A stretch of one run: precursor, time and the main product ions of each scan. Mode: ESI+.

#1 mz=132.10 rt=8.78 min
m/z        rel_int
62.9277    372
62.9348    147
62.9821    74
71.9309    393
72.9297    436
72.9389    59
73.9354    160
78.0430    123
86.0962    86
89.9395    110
90.9034    999
90.9416    177
130.0637   106

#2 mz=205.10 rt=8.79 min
m/z        rel_int
55.0570    114
90.0462    244
91.0529    147
115.0525   55
117.0480   111
117.0610   389
121.0938   170
130.0680   234
145.0505   999
146.0572   248
149.0216   251
187.1052   140

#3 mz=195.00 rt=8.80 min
m/z        rel_int
77.0381    183
91.0529    299
95.0467    305
121.0631   975
135.1200   848
163.0716   999
167.0723   270

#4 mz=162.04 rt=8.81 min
m/z        rel_int
70.0630    70
73.0276    999
116.0702   595
153.0201   173

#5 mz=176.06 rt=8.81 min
m/z        rel_int
148.1297   999

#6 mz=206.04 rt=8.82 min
m/z        rel_int
73.0341    277
117.0546   350
118.0593   572
132.0800   372
142.0675   482
146.0607   489
160.0788   819
188.0679   999

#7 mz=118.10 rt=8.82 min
m/z        rel_int
55.9344    121
58.0651    999
59.0721    227
71.9279    80
72.9360    300
89.9379    34

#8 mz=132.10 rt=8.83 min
m/z        rel_int
62.9284    595
71.9321    170
72.9301    999
89.9432    379
113.9516   320
116.0610   862

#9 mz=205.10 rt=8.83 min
m/z        rel_int
90.0470    93
117.0577   530
128.0657   185
144.0462   78
144.0818   157
145.0495   999
145.0747   157
145.0956   59
187.0745   179

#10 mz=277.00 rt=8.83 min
m/z        rel_int
167.0998   241
235.1744   999

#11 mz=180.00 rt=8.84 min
m/z        rel_int
116.0564   999

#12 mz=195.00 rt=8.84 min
m/z        rel_int
79.0562    696
91.0517    746
108.0539   271
163.0780   999

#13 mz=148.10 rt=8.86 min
m/z        rel_int
117.0557   999

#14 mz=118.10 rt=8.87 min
m/z        rel_int
55.9333    84
57.0315    62
58.0648    999
59.0724    230
71.9297    174
72.9377    358
89.9355    70

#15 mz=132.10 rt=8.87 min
m/z        rel_int
55.9375    158
56.9337    120
62.9297    407
71.9277    337
71.9321    135
72.9351    999
73.9375    835
86.0940    196
89.9393    627
90.9032    977
90.9442    303
103.9561   324
113.9571   282

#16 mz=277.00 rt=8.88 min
m/z        rel_int
277.1070   999
277.1347   190
277.1466   57

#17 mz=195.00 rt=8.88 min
m/z        rel_int
93.0666    876
117.0702   982
120.0619   746
121.0608   999
136.0483   265
163.0658   869

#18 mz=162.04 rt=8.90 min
m/z        rel_int
57.9326    37
70.0686    225
73.0283    999
99.9684    98
116.0735   533
117.0732   53
144.0623   117

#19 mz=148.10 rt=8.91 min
m/z        rel_int
148.0398   999
148.0850   300
148.1085   400
148.1205   799

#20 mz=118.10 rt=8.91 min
m/z        rel_int
55.9335    263
58.0652    999
59.0734    382
71.9291    259
72.9373    980
76.9317    96
89.9397    244

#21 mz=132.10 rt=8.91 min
m/z        rel_int
55.9337    186
56.9328    112
62.9315    184
62.9836    105
71.9284    253
72.9300    212
72.9375    486
73.9377    732
89.9395    330
90.9029    999
90.9403    379

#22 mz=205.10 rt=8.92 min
m/z        rel_int
91.0522    999
105.0693   939
132.9413   151
163.1100   334
187.1106   537
188.0705   718

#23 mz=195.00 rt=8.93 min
m/z        rel_int
55.0560    122
91.0554    314
93.0711    79
105.0386   169
121.0274   181
121.0676   272
136.0442   128
163.0699   999
163.0840   316
167.1029   71
177.0931   146

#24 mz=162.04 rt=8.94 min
m/z        rel_int
57.9334    148
73.0284    999
82.9554    51
84.9608    68
98.9594    37
116.0694   435

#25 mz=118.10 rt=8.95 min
m/z        rel_int
55.9339    105
56.0518    43
58.0650    999
59.0740    204
71.9307    210
72.9369    684
76.9344    126
89.9399    236

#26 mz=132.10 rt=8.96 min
m/z        rel_int
62.9284    308
62.9807    41
71.9295    395
72.9352    999
73.9372    467
90.9033    476
90.9371    321
90.9516    197
113.9586   110

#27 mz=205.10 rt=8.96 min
m/z        rel_int
65.0400    445
141.0701   655
145.0996   332
146.0619   999
172.0918   362

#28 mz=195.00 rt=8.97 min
m/z        rel_int
55.0518    663
55.9477    84
57.0682    84
153.9814   416
163.0720   999
177.0893   298

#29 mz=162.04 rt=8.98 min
m/z        rel_int
70.0682    129
73.0280    999
116.0733   273

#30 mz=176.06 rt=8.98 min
m/z        rel_int
160.1104   999

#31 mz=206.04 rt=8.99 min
m/z        rel_int
73.0271    999

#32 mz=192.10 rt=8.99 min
m/z        rel_int
91.0537    999

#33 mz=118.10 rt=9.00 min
m/z        rel_int
55.9346    258
58.0644    999
59.0719    217
71.9274    234
72.9359    481
89.9381    223

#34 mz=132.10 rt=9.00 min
m/z        rel_int
55.9358    35
56.9331    142
62.9279    417
71.9296    80
72.9357    999
73.9374    265
89.9418    89
90.9034    385
90.9383    179
103.9557   48

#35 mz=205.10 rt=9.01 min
m/z        rel_int
91.0517    77
121.0256   268
131.0808   279
146.0779   392
149.0219   396
163.1143   518
187.1134   999

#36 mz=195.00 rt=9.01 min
m/z        rel_int
55.9395    260
91.0561    498
121.0248   191
131.0849   199
163.0809   999
167.0744   449
177.0948   578

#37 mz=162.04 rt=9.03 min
m/z        rel_int
70.0653    108
73.0279    999
116.0686   430
146.0975   72

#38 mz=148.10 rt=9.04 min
m/z        rel_int
61.9246    129
148.0980   999

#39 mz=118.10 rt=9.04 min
m/z        rel_int
55.9341    252
58.0643    999
59.0719    351
61.9257    37
71.9284    286
72.9362    879
73.9816    41
76.9254    52
89.9386    169

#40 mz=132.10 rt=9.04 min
m/z        rel_int
55.9369    85
62.9309    75
71.9322    161
72.9290    227
72.9376    393
73.9365    360
89.9392    361
90.9032    999
103.9593   155

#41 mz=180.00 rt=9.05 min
m/z        rel_int
180.0771   999
180.1122   749

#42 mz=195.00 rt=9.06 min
m/z        rel_int
67.0529    285
75.0423    151
77.0388    458
91.0564    664
121.1040   766
138.9662   205
163.0767   999
177.1192   463

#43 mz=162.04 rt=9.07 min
m/z        rel_int
58.9424    44
70.0661    144
73.0288    999
82.0098    104
116.0698   519
144.0644   138

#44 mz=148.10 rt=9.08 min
m/z        rel_int
62.9357    999

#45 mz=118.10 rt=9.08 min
m/z        rel_int
55.9332    107
56.9420    58
58.0650    999
59.0732    257
71.9296    299
72.9368    914
89.9388    229

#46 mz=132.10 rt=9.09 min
m/z        rel_int
55.9356    148
62.9283    356
71.9297    75
71.9366    75
72.9309    363
72.9361    425
73.9312    76
73.9369    384
88.9560    125
89.9379    313
90.9017    999
90.9115    294
103.9514   135
113.9601   259

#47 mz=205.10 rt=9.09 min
m/z        rel_int
77.0413    166
91.0578    120
117.0554   68
129.0686   679
130.0763   574
130.9168   144
141.0699   150
143.0847   75
145.0992   303
147.0391   229
159.1157   238
187.1099   999

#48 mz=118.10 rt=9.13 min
m/z        rel_int
55.9339    295
56.9389    52
58.0648    999
59.0732    338
71.9289    174
71.9364    40
72.9373    910
76.9342    137
89.9408    155
100.9440   35

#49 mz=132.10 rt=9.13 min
m/z        rel_int
56.9315    97
62.9297    191
71.9302    345
72.9341    696
73.9366    533
89.9394    382
90.9026    999
90.9404    292
90.9724    31
92.0587    62
113.9574   309

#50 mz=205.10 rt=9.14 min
m/z        rel_int
77.0395    243
115.0490   119
117.0685   239
118.0641   60
121.0265   122
128.0563   438
130.9211   190
144.0862   199
145.1093   999
149.0237   506
159.0869   70
159.1189   70
177.0930   147
187.1108   605

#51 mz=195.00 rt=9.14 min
m/z        rel_int
67.0534    234
77.0374    301
79.0591    51
93.0671    55
103.0518   116
105.0619   235
107.0469   59
121.0320   63
121.0638   126
136.0481   200
139.0733   878
149.0935   70
163.0720   292
167.0688   999

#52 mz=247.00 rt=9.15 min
m/z        rel_int
55.0534    65
79.0534    31
81.0705    50
83.0878    38
97.1021    118
125.0932   107
171.1001   274
229.0352   74
229.1418   999
229.1650   32
232.0995   112

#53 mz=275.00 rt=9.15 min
m/z        rel_int
91.0592    315
154.0803   410
175.1000   437
229.1378   999

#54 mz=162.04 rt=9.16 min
m/z        rel_int
70.0632    81
73.0288    999
116.0696   668
134.0633   112
134.0739   75

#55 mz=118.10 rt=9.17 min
m/z        rel_int
55.9343    270
58.0647    999
59.0725    243
59.9311    46
61.9253    51
71.9291    267
72.9369    961
89.9373    286

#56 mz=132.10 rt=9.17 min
m/z        rel_int
55.9325    117
56.9342    103
62.9293    304
71.9281    450
72.9365    834
73.9367    476
73.9448    88
89.9404    164
90.9019    999
90.9396    359
103.9530   70
103.9602   105
113.9517   219

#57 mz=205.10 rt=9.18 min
m/z        rel_int
101.0179   92
118.0622   248
130.9218   783
143.0857   764
146.0618   110
149.0306   223
149.0590   111
187.0738   125
187.1099   999
205.1018   392

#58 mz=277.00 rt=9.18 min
m/z        rel_int
235.1639   999

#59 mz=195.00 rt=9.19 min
m/z        rel_int
69.0706    96
91.0533    660
121.0653   508
125.0606   387
135.1113   134
136.0449   404
149.1331   423
153.0858   999
163.0665   295
163.0792   295
167.0681   447
177.1230   307

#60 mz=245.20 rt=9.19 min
m/z        rel_int
156.9770   999

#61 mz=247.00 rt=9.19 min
m/z        rel_int
55.0558    44
67.0539    32
97.0985    66
111.0787   33
125.0636   31
125.0944   128
135.0813   49
171.0999   314
204.0657   80
211.1374   31
229.1414   999
232.0979   141
232.1052   44

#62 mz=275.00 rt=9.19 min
m/z        rel_int
81.0730    176
135.0851   341
144.0469   999
199.1557   415
215.9757   288

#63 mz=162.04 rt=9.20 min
m/z        rel_int
70.0621    231
70.0696    33
73.0275    999
73.0388    203
89.0347    37
98.9579    79
116.0700   489
146.0965   143

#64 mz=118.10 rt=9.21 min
m/z        rel_int
55.9329    153
58.0647    999
58.9522    55
59.0732    405
71.9294    271
72.9364    781
76.9306    54
89.9402    283

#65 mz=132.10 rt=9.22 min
m/z        rel_int
55.9358    175
62.9281    296
71.9288    214
72.9282    282
72.9371    800
73.9378    653
78.0449    165
89.9066    89
89.9427    502
90.9009    999
90.9414    539
103.9562   127
104.9058   64
113.9582   199

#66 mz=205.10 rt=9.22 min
m/z        rel_int
91.0573    453
135.0844   736
159.1199   999
160.9046   201
187.1136   433

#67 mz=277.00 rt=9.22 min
m/z        rel_int
219.1378   999

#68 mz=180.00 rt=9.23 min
m/z        rel_int
120.9513   999

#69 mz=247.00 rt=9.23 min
m/z        rel_int
55.0544    39
69.0683    38
97.1029    49
125.0580   36
125.0984   112
135.0815   41
143.0785   38
153.0888   79
171.1011   260
193.1295   69
204.0662   195
229.1438   999
232.0953   94
232.1262   54

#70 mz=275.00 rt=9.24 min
m/z        rel_int
55.9329    284
144.0855   912
172.8584   999

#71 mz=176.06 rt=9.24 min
m/z        rel_int
55.9335    999

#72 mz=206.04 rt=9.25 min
m/z        rel_int
73.0280    337
120.0415   649
146.8859   479
160.0927   999
188.0324   812

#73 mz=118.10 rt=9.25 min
m/z        rel_int
55.9340    371
58.0648    999
59.0726    250
71.9297    418
72.9364    955
76.9329    134
89.9400    219
89.9532    34

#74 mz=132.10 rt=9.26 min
m/z        rel_int
55.9348    140
62.9275    313
71.9294    402
72.9339    711
73.9372    441
89.9393    354
90.9018    999
103.9525   44
113.9538   61

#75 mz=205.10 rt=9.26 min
m/z        rel_int
91.0530    151
106.0755   326
116.0548   682
117.0652   857
130.9273   544
149.0294   580
159.0786   999
187.0833   217

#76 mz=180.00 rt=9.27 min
m/z        rel_int
73.0304    999

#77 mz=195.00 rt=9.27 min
m/z        rel_int
91.0523    299
95.0478    153
95.0801    305
107.0868   648
135.0439   182
135.1152   910
139.0951   369
163.0749   999
177.0796   417

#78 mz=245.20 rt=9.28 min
m/z        rel_int
227.1483   999

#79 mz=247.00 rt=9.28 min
m/z        rel_int
97.1026    168
107.0842   64
125.0967   228
171.0996   251
176.0693   99
183.1185   47
204.0647   406
205.0885   50
229.1446   999
232.0957   710

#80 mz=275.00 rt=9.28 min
m/z        rel_int
81.0671    441
144.0394   980
153.0882   404
211.0040   237
233.8408   999
275.0033   542

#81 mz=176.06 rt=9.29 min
m/z        rel_int
146.0961   999

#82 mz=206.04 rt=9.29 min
m/z        rel_int
206.1065   999

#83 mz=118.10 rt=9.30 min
m/z        rel_int
55.9336    180
58.0649    999
59.0723    322
59.9326    35
71.9286    337
72.9369    924
76.9314    45
89.9383    207

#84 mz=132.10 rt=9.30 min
m/z        rel_int
55.9333    110
62.9286    331
71.9282    365
72.9327    506
73.9375    358
89.9378    265
90.9026    999
90.9415    238
103.9552   120
113.9559   220

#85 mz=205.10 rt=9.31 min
m/z        rel_int
91.0517    93
129.0692   221
149.0214   357
159.1222   369
160.0807   246
187.1112   999
205.0970   697

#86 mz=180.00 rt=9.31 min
m/z        rel_int
120.9502   999

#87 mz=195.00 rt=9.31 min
m/z        rel_int
67.0495    513
79.0546    557
91.0550    299
93.0690    604
121.0698   344
121.1032   517
136.0414   182
163.0668   599
163.0753   999

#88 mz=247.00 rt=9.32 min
m/z        rel_int
97.0985    89
107.0842   47
125.0941   160
143.1024   84
171.0998   262
204.0614   187
229.1398   999
232.0959   351

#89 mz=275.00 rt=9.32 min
m/z        rel_int
55.0542    921
115.0420   999
137.0897   727
229.0381   470

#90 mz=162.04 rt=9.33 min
m/z        rel_int
55.9333    39
70.0660    88
73.0275    999
116.0707   360
117.0623   114
143.9675   95

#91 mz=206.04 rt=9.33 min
m/z        rel_int
79.0565    999

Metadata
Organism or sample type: Mus musculus
MS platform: ABI Sciex 5600 TripleTOF
Run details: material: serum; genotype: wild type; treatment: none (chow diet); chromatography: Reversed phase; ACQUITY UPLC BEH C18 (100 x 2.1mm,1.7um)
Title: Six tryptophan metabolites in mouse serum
